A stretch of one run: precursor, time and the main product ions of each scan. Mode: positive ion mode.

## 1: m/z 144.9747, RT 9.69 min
121.965 = 100
104.044 = 19
131.960 = 18
103.954 = 12
129.023 = 10

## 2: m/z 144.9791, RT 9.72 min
121.964 = 100
144.980 = 78
104.045 = 10
129.027 = 10
131.956 = 9
100.071 = 9
118.963 = 9
103.952 = 7
122.963 = 6

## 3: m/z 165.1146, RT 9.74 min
165.111 = 100
124.086 = 30
115.963 = 14
94.063 = 13

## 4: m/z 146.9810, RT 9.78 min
146.982 = 100
123.964 = 94
129.030 = 28
105.952 = 13
104.037 = 12
104.122 = 5

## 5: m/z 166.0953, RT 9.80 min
166.099 = 100
124.088 = 22
149.080 = 9
107.055 = 8
151.011 = 6
125.087 = 4

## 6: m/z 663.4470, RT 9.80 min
495.263 = 100
439.201 = 89
551.329 = 88
607.402 = 74
383.140 = 56
441.202 = 32
327.078 = 32
496.262 = 32
384.146 = 30
608.398 = 28

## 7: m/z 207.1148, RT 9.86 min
165.114 = 100
140.974 = 74
147.045 = 49
146.976 = 45
107.059 = 42
146.052 = 38

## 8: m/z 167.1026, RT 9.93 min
124.088 = 100

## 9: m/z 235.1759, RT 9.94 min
86.094 = 100
191.098 = 29
169.031 = 28
192.124 = 28
148.013 = 25
155.052 = 24
168.036 = 24
217.029 = 24
98.917 = 21
191.011 = 21

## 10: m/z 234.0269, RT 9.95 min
147.014 = 100
168.036 = 50
87.976 = 45
88.979 = 40

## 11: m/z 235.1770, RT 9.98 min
235.178 = 100
86.096 = 36
168.038 = 12
154.101 = 9
169.040 = 8
181.110 = 7
191.025 = 5
104.010 = 2

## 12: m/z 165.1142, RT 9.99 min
165.110 = 100
124.086 = 38
148.084 = 19
114.961 = 19
125.087 = 9

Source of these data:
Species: Homo sapiens
Instrument: maXis
Study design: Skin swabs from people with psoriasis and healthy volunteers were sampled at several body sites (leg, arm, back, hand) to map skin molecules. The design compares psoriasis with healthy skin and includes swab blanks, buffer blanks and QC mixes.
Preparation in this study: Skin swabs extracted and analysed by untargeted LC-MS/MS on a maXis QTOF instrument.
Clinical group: psoriasis
Material: skin swab
Title: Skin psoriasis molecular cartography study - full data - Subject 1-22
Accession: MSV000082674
